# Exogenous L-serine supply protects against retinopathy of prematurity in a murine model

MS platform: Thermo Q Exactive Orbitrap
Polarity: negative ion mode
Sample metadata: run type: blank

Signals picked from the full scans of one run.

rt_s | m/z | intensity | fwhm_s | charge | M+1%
766 | 293.178 | 7.4e3 | 43 | - | -
766 | 76.957 | 5.6e3 | 7 | - | -
768 | 330.891 | 1.1e4 | 29 | - | -
768 | 259.021 | 1.1e4 | 14 | - | -
768 | 350.891 | 9.5e3 | 27 | - | -
768 | 271.924 | 6.7e3 | 11 | - | -
769 | 272.913 | 3.0e4 | 10 | - | -
769 | 336.876 | 1.0e4 | 16 | - | -
769 | 312.971 | 7.2e3 | 7 | - | -
770 | 332.880 | 2.3e4 | 23 | - | -
770 | 174.894 | 1.5e4 | 15 | - | -
770 | 276.885 | 8.3e3 | 10 | - | -
770 | 256.899 | 8.0e3 | 20 | - | -
772 | 98.972 | 1.9e4 | 42 | - | -
772 | 135.970 | 6.0e3 | 34 | - | -
772 | 79.561 | 5.5e3 | 15 | - | -
773 | 292.894 | 3.5e4 | 13 | - | -
773 | 179.881 | 2.8e4 | 16 | - | -
773 | 374.852 | 1.8e4 | 16 | - | -
773 | 116.024 | 1.8e4 | 8 | - | -
773 | 96.697 | 1.5e4 | 6 | - | -
773 | 187.061 | 1.5e4 | 20 | - | -
773 | 97.222 | 1.4e4 | 16 | - | -
773 | 198.926 | 1.1e4 | 13 | - | -
773 | 183.066 | 1.0e4 | 26 | - | -
773 | 142.040 | 1.0e4 | 7 | - | -
773 | 135.055 | 1.0e4 | 48 | - | -
773 | 178.911 | 9.9e3 | 12 | - | -
773 | 117.019 | 8.6e3 | 20 | - | -
773 | 136.939 | 8.6e3 | 16 | - | -
773 | 88.465 | 7.6e3 | 24 | - | -
773 | 160.061 | 7.3e3 | 14 | - | -
773 | 185.082 | 7.1e3 | 23 | - | -
773 | 146.054 | 6.3e3 | 15 | - | -
773 | 191.093 | 5.9e3 | 16 | - | -
773 | 78.363 | 5.6e3 | 55 | - | -
773 | 83.400 | 5.5e3 | 15 | - | -
775 | 314.864 | 2.4e4 | 12 | - | -
775 | 98.937 | 1.6e4 | 13 | - | -
775 | 276.875 | 1.6e4 | 13 | - | -
